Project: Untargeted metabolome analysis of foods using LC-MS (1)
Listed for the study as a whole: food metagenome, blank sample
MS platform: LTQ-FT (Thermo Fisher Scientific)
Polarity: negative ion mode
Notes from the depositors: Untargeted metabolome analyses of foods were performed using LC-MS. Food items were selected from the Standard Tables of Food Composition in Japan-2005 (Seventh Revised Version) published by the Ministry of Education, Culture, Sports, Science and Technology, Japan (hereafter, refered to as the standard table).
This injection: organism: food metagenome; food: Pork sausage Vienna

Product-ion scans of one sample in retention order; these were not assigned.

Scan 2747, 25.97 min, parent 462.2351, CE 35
153.036:999, 164.982:85, 193.136:221, 250.126:249, 264.269:118, 306.055:71, 330.245:56, 349.279:49, 383.280:61, 416.357:54, 418.272:162, 419.152:45, 444.274:61, 445.161:99

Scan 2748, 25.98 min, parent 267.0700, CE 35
134.998:999, 223.125:40, 249.117:33

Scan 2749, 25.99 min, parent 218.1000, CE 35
87.898:999, 146.041:104, 188.165:59, 189.790:33

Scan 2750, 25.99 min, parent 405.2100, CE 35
137.116:48, 165.111:225, 193.093:999, 194.024:43, 207.248:35, 211.172:34, 263.128:40, 264.197:46, 273.294:95, 289.246:84, 305.889:53, 307.118:602, 359.007:39, 369.081:62, 387.132:105

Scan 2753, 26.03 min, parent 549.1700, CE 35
340.873:59, 350.359:75, 365.237:52, 369.208:79, 384.130:35, 443.068:51, 445.231:865, 459.063:68, 475.431:56, 503.017:933, 504.901:128, 512.986:51, 518.682:48, 519.456:105, 531.390:999

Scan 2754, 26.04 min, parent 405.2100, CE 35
165.013:131, 180.130:33, 193.039:999, 240.212:48, 248.790:30, 267.137:45, 272.914:45, 290.340:40, 293.170:51, 306.011:136, 307.161:155, 317.848:42, 328.724:35, 359.045:99, 360.956:32, 368.977:32, 387.360:51, 388.115:38

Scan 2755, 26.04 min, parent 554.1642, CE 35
210.133:52, 254.178:70, 258.258:130, 305.958:48, 377.189:107, 381.228:68, 387.953:81, 390.283:44, 392.099:999, 398.047:52, 438.154:82, 444.288:112, 456.280:80, 458.064:67, 462.351:51, 464.156:394, 467.993:47, 474.002:130, 481.475:53, 494.295:317, 503.411:149, 508.209:135, 509.384:78, 510.273:76, 515.902:100, 518.056:81, 536.121:175, 537.329:211

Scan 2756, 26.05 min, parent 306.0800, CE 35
128.039:148, 136.059:52, 160.103:106, 169.012:52, 179.025:95, 210.108:73, 216.954:35, 221.920:104, 228.068:100, 254.087:796, 259.966:34, 262.129:43, 268.072:53, 270.263:108, 272.183:999, 288.105:875

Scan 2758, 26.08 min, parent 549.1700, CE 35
340.930:33, 384.279:42, 443.001:38, 445.200:748, 450.716:35, 503.079:776, 513.437:33, 519.244:274, 531.284:999

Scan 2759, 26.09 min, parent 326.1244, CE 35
101.013:42, 164.057:211, 206.147:120, 235.983:999, 254.055:45, 266.263:107, 271.916:38, 278.051:413, 280.169:41, 282.005:110, 290.268:50, 308.221:52

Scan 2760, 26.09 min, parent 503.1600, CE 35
161.139:100, 225.052:91, 245.096:68, 249.026:218, 262.109:429, 267.029:187, 275.046:175, 276.208:33, 323.289:693, 338.210:249, 341.018:287, 345.073:145, 376.890:45, 387.422:89, 407.198:204, 413.086:335, 426.659:250, 430.096:84, 436.161:128, 441.468:115, 455.119:64, 456.989:232, 459.244:198, 465.120:101, 484.467:999, 485.272:649, 486.579:440

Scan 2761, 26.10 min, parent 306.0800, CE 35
128.131:111, 143.016:308, 160.080:233, 166.930:72, 177.047:105, 178.990:215, 214.077:98, 221.977:195, 223.141:37, 228.136:99, 242.268:47, 243.877:40, 254.061:965, 262.099:163, 270.028:153, 272.088:962, 288.158:999

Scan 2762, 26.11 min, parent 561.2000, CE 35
319.337:138, 344.036:784, 353.077:108, 383.129:329, 398.655:188, 429.330:187, 463.357:999, 469.432:75, 471.181:739, 476.378:272, 499.183:376, 515.018:416, 517.029:709, 519.286:236, 525.387:284, 542.511:976, 543.659:998, 544.525:230

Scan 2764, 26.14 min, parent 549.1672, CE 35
161.011:43, 341.125:146, 413.089:38, 414.065:37, 425.022:34, 434.516:42, 442.899:155, 445.392:396, 481.445:32, 485.121:43, 503.033:721, 503.803:106, 504.539:123, 519.341:271, 526.582:50, 531.315:999

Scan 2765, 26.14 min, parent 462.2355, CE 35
153.158:999, 154.106:188, 178.872:70, 193.025:318, 194.065:203, 243.242:102, 247.168:120, 250.303:389, 251.142:165, 254.204:58, 261.882:108, 265.182:110, 272.007:83, 307.322:107, 316.328:61, 328.340:110, 332.083:69, 347.285:191, 391.188:70, 395.051:101, 401.335:202, 405.318:114, 416.924:431, 419.130:337, 430.872:120, 445.155:162, 446.005:245, 453.727:175

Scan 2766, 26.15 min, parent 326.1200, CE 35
160.973:45, 164.119:184, 209.920:30, 229.975:67, 236.102:999, 251.924:30, 259.974:44, 278.129:318, 280.168:252, 281.701:97, 290.240:108, 295.908:51, 308.134:119

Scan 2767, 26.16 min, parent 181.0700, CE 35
70.956:57, 72.897:180, 81.989:66, 85.040:50, 86.982:45, 88.895:349, 96.967:94, 100.967:824, 109.895:35, 111.927:91, 113.012:225, 114.916:160, 118.926:553, 120.931:38, 127.087:52, 130.937:126, 135.137:88, 136.855:165, 143.078:99, 149.024:121, 161.023:85, 162.992:999

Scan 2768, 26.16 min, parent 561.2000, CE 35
184.098:168, 217.082:93, 218.273:168, 219.233:168, 237.266:626, 321.305:196, 333.240:250, 334.136:229, 338.110:462, 346.791:213, 379.217:288, 394.865:402, 396.238:249, 444.825:732, 462.506:160, 463.286:437, 471.257:329, 501.527:304, 515.303:999, 518.296:311, 524.790:267, 536.922:791, 542.484:783, 543.178:124

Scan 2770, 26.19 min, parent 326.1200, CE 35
135.845:54, 151.885:41, 163.980:326, 206.063:69, 236.018:999, 245.911:30, 254.050:32, 265.823:204, 267.809:56, 277.984:553, 280.157:245, 282.268:127, 290.166:32, 297.858:45, 299.100:84, 308.171:44

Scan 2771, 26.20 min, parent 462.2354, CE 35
153.081:999, 154.122:727, 164.045:89, 166.097:156, 192.858:599, 193.875:243, 250.216:197, 251.302:443, 254.058:79, 260.242:72, 291.228:87, 319.274:38, 342.224:224, 347.393:37, 350.285:175, 366.260:136, 371.219:52, 373.089:46, 373.996:90, 374.948:44, 388.977:378, 400.124:171, 403.232:38, 405.453:167, 413.211:117, 416.972:699, 427.165:103, 444.934:247

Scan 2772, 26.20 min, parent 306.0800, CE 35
128.061:109, 142.889:157, 159.975:94, 167.161:39, 175.875:43, 176.838:112, 189.160:45, 210.173:54, 215.888:44, 219.217:37, 221.987:184, 228.101:181, 231.802:38, 234.987:59, 243.921:59, 254.066:986, 260.173:69, 261.876:80, 270.268:143, 272.172:999, 274.135:43, 288.114:833

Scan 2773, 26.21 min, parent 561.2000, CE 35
208.012:188, 218.055:438, 219.243:204, 278.230:230, 280.321:238, 370.370:116, 396.144:190, 427.142:325, 432.350:351, 435.105:204, 443.230:135, 445.154:734, 459.909:322, 463.288:480, 471.017:192, 474.455:222, 477.117:222, 514.996:999, 517.116:321, 526.212:282, 530.206:60, 542.345:190, 543.294:663, 544.388:186

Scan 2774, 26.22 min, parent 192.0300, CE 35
114.035:765, 158.004:999

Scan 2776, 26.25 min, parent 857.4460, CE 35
742.421:41, 821.478:60, 822.497:72, 839.542:999

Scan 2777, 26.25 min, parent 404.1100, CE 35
254.259:73, 272.084:129, 288.147:151, 306.135:999, 359.980:44, 386.150:209

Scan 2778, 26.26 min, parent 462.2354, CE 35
153.004:999, 154.056:304, 165.053:208, 193.117:602, 194.064:700, 212.137:88, 222.019:156, 241.886:107, 244.204:69, 250.182:433, 251.236:122, 265.194:198, 268.262:117, 275.217:73, 283.076:124, 288.146:147, 291.156:110, 297.889:76, 377.076:161, 379.136:116, 391.317:178, 403.249:92, 405.123:75, 417.415:234, 418.422:82, 419.253:243, 426.950:92, 445.195:330

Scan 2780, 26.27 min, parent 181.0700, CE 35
58.937:101, 72.971:30, 84.985:72, 88.915:516, 97.127:51, 100.943:871, 110.012:51, 111.989:64, 113.002:298, 114.963:115, 118.983:390, 127.015:44, 130.959:222, 136.845:72, 143.061:151, 144.964:45, 148.917:161, 153.171:35, 160.933:82, 162.971:999

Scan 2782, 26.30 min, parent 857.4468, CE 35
742.408:36, 821.542:78, 822.511:51, 839.503:999, 840.461:42

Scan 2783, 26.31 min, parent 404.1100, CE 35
254.073:58, 272.179:206, 288.205:129, 306.194:999, 386.242:152

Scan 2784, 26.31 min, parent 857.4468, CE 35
742.316:84, 821.487:73, 822.500:150, 823.638:59, 839.459:974, 840.562:999, 841.601:41

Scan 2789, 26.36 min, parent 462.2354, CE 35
153.059:999, 164.954:60, 193.149:409, 243.199:32, 250.169:234, 264.238:44, 349.257:67, 363.187:32, 418.264:114, 443.929:61

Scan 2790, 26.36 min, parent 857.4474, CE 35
742.389:36, 821.549:83, 822.562:68, 839.542:999

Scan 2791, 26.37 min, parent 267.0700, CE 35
134.916:999, 249.071:70

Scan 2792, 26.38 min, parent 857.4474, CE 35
822.571:113, 823.495:186, 839.678:766, 840.539:999

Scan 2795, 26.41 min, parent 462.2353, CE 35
151.124:58, 153.060:999, 164.952:178, 193.146:510, 206.247:34, 210.972:45, 231.993:58, 243.126:37, 250.121:310, 264.179:36, 271.863:46, 290.241:36, 308.211:32, 349.361:37, 416.361:97, 418.186:77, 425.988:81

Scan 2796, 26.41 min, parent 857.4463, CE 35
821.742:56, 822.694:74, 823.614:91, 839.522:922, 840.463:999

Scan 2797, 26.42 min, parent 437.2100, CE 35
218.158:999, 271.056:150, 272.129:299, 345.088:39, 391.138:292, 393.178:44, 419.270:41

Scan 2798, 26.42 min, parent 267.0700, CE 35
135.032:999, 222.993:47, 249.068:53

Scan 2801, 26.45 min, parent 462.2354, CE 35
152.941:999, 164.896:88, 172.919:32, 193.099:281, 250.090:281, 275.141:87, 289.868:40, 296.813:39, 299.876:35, 366.238:38, 390.229:92, 418.250:118

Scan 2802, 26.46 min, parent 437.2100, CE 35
218.101:999, 272.130:456, 286.097:49, 311.052:33, 339.007:58, 391.258:86, 393.049:40, 399.156:52

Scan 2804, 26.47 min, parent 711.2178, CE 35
316.366:144, 324.168:313, 366.058:76, 432.086:213, 507.863:67, 541.504:65, 544.220:401, 545.130:550, 545.985:144, 610.342:591, 614.610:215, 629.751:555, 650.595:99, 665.005:566, 666.549:70, 681.414:283, 692.614:999, 693.472:761

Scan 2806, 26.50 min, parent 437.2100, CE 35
218.186:999, 272.066:294, 391.193:95, 419.487:35

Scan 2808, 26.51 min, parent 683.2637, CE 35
353.149:535, 380.136:34, 464.184:33, 518.100:999, 567.062:41, 637.189:74, 660.405:34, 664.963:31

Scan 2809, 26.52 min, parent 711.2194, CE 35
369.234:484, 381.359:411, 442.887:277, 479.938:254, 502.046:363, 503.419:253, 533.727:233, 544.729:332, 546.041:999, 547.155:179, 588.295:182, 595.296:621, 596.735:122, 605.203:178, 626.969:219, 638.329:190, 639.521:365, 648.602:388, 651.539:160, 664.861:475, 666.612:577, 667.405:175, 674.980:243, 676.363:100, 692.289:305, 693.586:750, 695.909:275, 701.505:934

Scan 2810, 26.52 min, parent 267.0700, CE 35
134.945:999, 211.160:34, 249.067:56

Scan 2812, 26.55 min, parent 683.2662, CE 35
353.164:456, 518.168:999

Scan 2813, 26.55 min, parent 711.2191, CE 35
424.299:219, 501.233:487, 531.483:71, 546.461:238, 575.428:224, 599.033:364, 607.374:46, 627.450:96, 665.051:971, 666.211:153, 667.530:70, 676.359:50, 679.997:54, 692.395:999, 693.362:915, 693.976:82

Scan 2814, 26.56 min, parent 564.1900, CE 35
353.076:39, 399.052:201, 518.221:999, 542.735:111, 545.827:36

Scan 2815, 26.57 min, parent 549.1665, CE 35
291.036:277, 341.129:41, 361.955:34, 365.825:32, 383.128:999, 384.103:307, 401.098:70, 433.390:33, 503.010:770, 504.979:34, 511.364:34, 512.124:40, 514.389:59, 520.765:34, 531.064:105

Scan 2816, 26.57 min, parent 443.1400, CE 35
278.090:999, 399.234:35

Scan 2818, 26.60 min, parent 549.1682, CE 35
160.867:39, 220.021:62, 272.318:40, 290.795:107, 294.318:46, 323.073:89, 341.077:80, 383.140:484, 384.117:274, 400.998:59, 402.157:72, 403.020:61, 503.234:999, 511.200:58, 530.488:43, 531.982:86
